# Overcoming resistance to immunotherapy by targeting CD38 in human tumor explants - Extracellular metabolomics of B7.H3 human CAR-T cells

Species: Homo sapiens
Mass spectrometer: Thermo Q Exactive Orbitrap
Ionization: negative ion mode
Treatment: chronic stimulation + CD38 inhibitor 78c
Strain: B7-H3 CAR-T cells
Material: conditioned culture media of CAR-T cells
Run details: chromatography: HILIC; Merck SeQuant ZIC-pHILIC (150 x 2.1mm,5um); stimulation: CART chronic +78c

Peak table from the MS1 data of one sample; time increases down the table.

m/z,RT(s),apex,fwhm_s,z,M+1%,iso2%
411.126,399,2.0e5,7,-,-,-
159.015,399,1.5e5,30,-,-,-
364.037,401,6.1e5,12,-,-,-
307.066,401,2.8e5,12,-,-,-
155.001,402,1.5e6,16,-,-,-
327.996,402,6.5e5,9,-,-,-
237.091,402,5.7e5,7,-,-,-
191.030,402,5.0e5,9,-,-,-
446.057,402,3.7e5,8,-,-,-
515.060,402,2.5e5,9,-,-,-
283.118,402,2.2e5,10,-,-,-
323.061,403,1.5e6,8,-,-,-
171.077,403,8.5e5,8,-,-,-
188.092,403,7.4e5,8,-,-,-
302.000,403,7.3e5,21,-,-,-
206.066,403,7.2e5,15,-,-,-
210.038,403,6.5e5,6,-,-,-
117.019,403,5.8e5,8,-,-,-
581.108,403,5.5e5,5,-,-,-
317.044,403,5.1e5,5,-,-,-
339.122,403,4.9e5,7,-,-,-
143.107,403,4.0e5,42,-,-,-
408.089,403,3.7e5,7,-,-,-
83.014,403,3.7e5,8,-,-,-
103.040,403,3.6e5,8,-,-,-
212.017,403,3.4e5,12,-,-,-
185.056,403,3.4e5,8,-,-,-
365.135,403,3.3e5,9,-,-,-
201.113,403,2.9e5,7,-,-,-
91.740,403,2.7e5,6,-,-,-
188.056,403,2.6e5,9,-,-,-
169.087,403,2.4e5,8,-,-,-
196.061,403,2.3e5,8,-,-,-
199.072,403,2.2e5,9,-,-,-
319.078,403,2.2e5,9,-,-,-
556.999,403,2.0e5,9,-,-,-
99.020,403,1.8e5,9,-,-,-
295.033,404,1.5e6,7,-,-,-
153.066,404,1.5e6,7,-,-,-
291.035,404,1.5e6,10,1,18,-
126.019,404,1.3e6,7,-,-,-
201.040,404,1.1e6,6,-,-,-
231.050,404,1.1e6,13,-,-,-
151.051,404,1.0e6,5,-,-,-
246.061,404,1.0e6,7,-,-,-
131.009,404,7.8e5,6,-,-,-
155.009,404,6.7e5,5,-,-,-
324.033,404,6.5e5,9,-,-,-
216.051,404,6.5e5,5,-,-,-
165.991,404,6.4e5,10,-,-,-
273.072,404,6.3e5,7,-,-,-
73.029,404,5.1e5,6,-,-,-
123.056,404,4.5e5,14,-,-,-
163.024,404,4.4e5,7,-,-,-
439.089,404,4.3e5,5,-,-,-
163.061,404,4.3e5,8,-,-,-
109.040,404,3.7e5,14,-,-,-
287.040,404,3.6e5,9,-,-,-
362.018,404,3.3e5,6,-,-,-
189.004,404,2.9e5,10,-,-,-
177.040,404,2.7e5,8,-,-,-
228.986,404,2.2e5,22,-,-,-
230.066,404,2.1e5,9,-,-,-
323.107,404,2.0e5,6,-,-,-
232.020,404,2.0e5,45,-,-,-
169.061,404,2.0e5,12,-,-,-
301.056,404,1.7e5,10,-,-,-
305.051,405,6.7e5,9,-,-,-
139.998,405,5.9e5,7,-,-,-
263.040,405,5.0e5,5,-,-,-
114.019,405,4.8e5,12,-,-,-
152.083,405,4.6e5,12,-,-,-
156.030,405,4.1e5,8,-,-,-
329.051,405,4.1e5,10,-,-,-
259.045,405,3.8e5,8,-,-,-
214.035,405,3.8e5,6,-,-,-
116.035,405,3.7e5,12,-,-,-
248.077,405,3.4e5,10,-,-,-
251.003,405,3.3e5,7,-,-,-
247.045,405,2.4e5,13,-,-,-
275.088,405,2.4e5,5,-,-,-
221.066,405,2.2e5,10,-,-,-
199.170,405,1.8e5,65,-,-,-
230.103,405,1.8e5,6,-,-,-
176.002,406,1.6e6,10,-,-,-
146.045,406,1.5e6,8,-,-,-
127.004,406,5.0e5,14,-,-,-
417.067,406,3.7e5,8,-,-,-
283.068,406,3.6e5,13,-,-,-
135.056,406,3.6e5,12,-,-,-
201.088,406,3.5e5,14,-,-,-
203.019,406,3.2e5,5,-,-,-
317.051,406,2.9e5,15,-,-,-
298.054,406,2.9e5,6,-,-,-
82.030,406,2.3e5,12,-,-,-
140.986,408,4.8e5,6,-,-,-
301.041,408,3.2e5,14,-,-,-
331.067,408,2.9e5,24,-,-,-
124.988,409,1.3e6,8,1,8,35
137.035,409,4.3e5,9,-,-,-
118.051,409,2.2e5,9,-,-,-
205.108,409,1.9e5,7,-,-,-
193.035,409,1.9e5,14,-,-,-
171.139,409,1.7e5,27,-,-,-
187.024,410,1.4e6,10,1,8,-
254.015,410,7.9e5,41,-,-,-
190.009,410,4.8e5,10,-,-,-
146.965,410,3.0e5,7,-,-,-
153.030,410,2.9e5,15,-,-,-
227.067,410,2.7e5,16,-,-,-
293.013,410,1.5e5,8,-,-,-
226.083,411,8.5e5,9,1,9,-
199.024,411,8.4e5,9,1,8,-
335.062,411,6.9e5,19,-,-,-
317.018,411,4.0e5,8,-,-,-
228.098,411,3.8e5,19,-,-,-
142.014,411,3.5e5,10,-,-,-
154.014,411,2.7e5,19,-,-,-
186.017,411,2.2e5,10,-,-,-
121.050,411,2.1e5,31,-,-,-
409.945,411,1.5e5,7,-,-,-
273.025,411,1.5e5,10,-,-,-
146.082,412,7.2e5,13,1,12,-
155.046,412,2.8e5,19,-,-,-
169.014,412,2.1e5,9,-,-,-
376.933,413,1.8e5,7,-,-,-
265.044,413,1.5e5,12,-,-,-
277.056,415,6.1e5,14,-,-,-
383.046,415,4.6e5,14,1,18,-
91.040,416,1.2e6,16,-,-,-
381.030,416,3.5e5,10,-,-,-
272.883,417,4.8e5,14,-,-,-
200.020,417,4.0e5,13,-,-,-
318.932,417,3.6e5,7,-,-,-
215.837,417,3.2e5,9,-,-,-
289.056,417,3.1e5,16,-,-,-
205.035,417,2.9e5,12,-,-,-
165.067,418,3.2e5,22,-,-,-
198.040,418,2.1e5,14,-,-,-
292.082,418,1.6e5,10,-,-,-
217.835,418,1.6e5,8,-,-,-
117.075,419,1.4e6,5,-,-,-
100.985,419,1.1e6,98,-,-,-
259.129,419,7.8e5,14,1,12,-
232.924,419,7.2e5,71,-,-,-
149.045,419,3.5e5,10,-,-,-
194.939,419,1.7e5,35,-,-,-
129.019,420,1.5e6,10,-,-,-
161.009,420,8.2e5,10,-,-,-
175.024,420,6.1e5,14,-,-,-
117.036,420,5.9e5,19,-,-,-
116.067,420,2.5e5,5,-,-,-
293.114,420,2.5e5,14,-,-,-
158.045,420,2.1e5,20,-,-,-
293.051,420,1.9e5,20,-,-,-
180.033,421,9.1e5,12,1,6,-
159.010,421,3.9e5,7,-,-,-
116.040,421,1.6e5,87,-,-,-
89.021,421,1.5e5,20,-,-,-
170.997,423,1.5e6,12,-,-,-
171.066,423,6.2e5,12,-,-,-
330.063,423,2.6e5,17,-,-,-
178.054,423,2.5e5,12,-,-,-
183.077,423,2.3e5,13,-,-,-
171.041,423,2.3e5,20,-,-,-
221.154,423,1.8e5,51,-,-,-
127.076,423,1.6e5,13,-,-,-
237.124,424,1.2e6,79,1,13,-
275.040,424,1.2e6,15,1,11,-
168.077,424,7.0e5,15,1,10,-
255.062,424,5.2e5,14,-,-,-
250.071,424,2.7e5,13,-,-,-
292.067,424,2.4e5,13,-,-,-
223.045,424,1.9e5,13,-,-,-
227.201,424,1.6e5,96,-,-,-
197.056,425,2.1e5,36,-,-,-
226.996,425,2.0e5,42,-,-,-
228.931,425,1.8e5,35,-,-,-
121.040,425,1.7e5,24,-,-,-
228.087,425,1.5e5,13,-,-,-
159.066,426,9.8e5,13,1,9,-
151.019,426,2.2e5,8,-,-,-
151.031,426,2.0e5,10,-,-,-
197.045,426,1.9e5,9,-,-,-
91.022,427,4.4e5,96,-,-,-
108.020,427,2.7e5,12,-,-,-
301.067,427,2.6e5,14,-,-,-
281.150,427,2.2e5,35,-,-,-
241.035,427,1.8e5,14,-,-,-
407.094,427,1.8e5,12,-,-,-
140.035,427,1.7e5,59,-,-,-
170.118,427,1.6e5,28,-,-,-
121.082,427,1.5e5,14,-,-,-
236.105,428,2.4e5,83,-,-,-
325.041,428,2.3e5,9,-,-,-
116.078,428,1.5e5,12,-,-,-
229.082,430,7.6e5,13,1,10,-
283.118,430,6.4e5,13,1,19,-
304.067,430,5.7e5,14,1,15,-
319.067,430,5.1e5,20,1,15,-
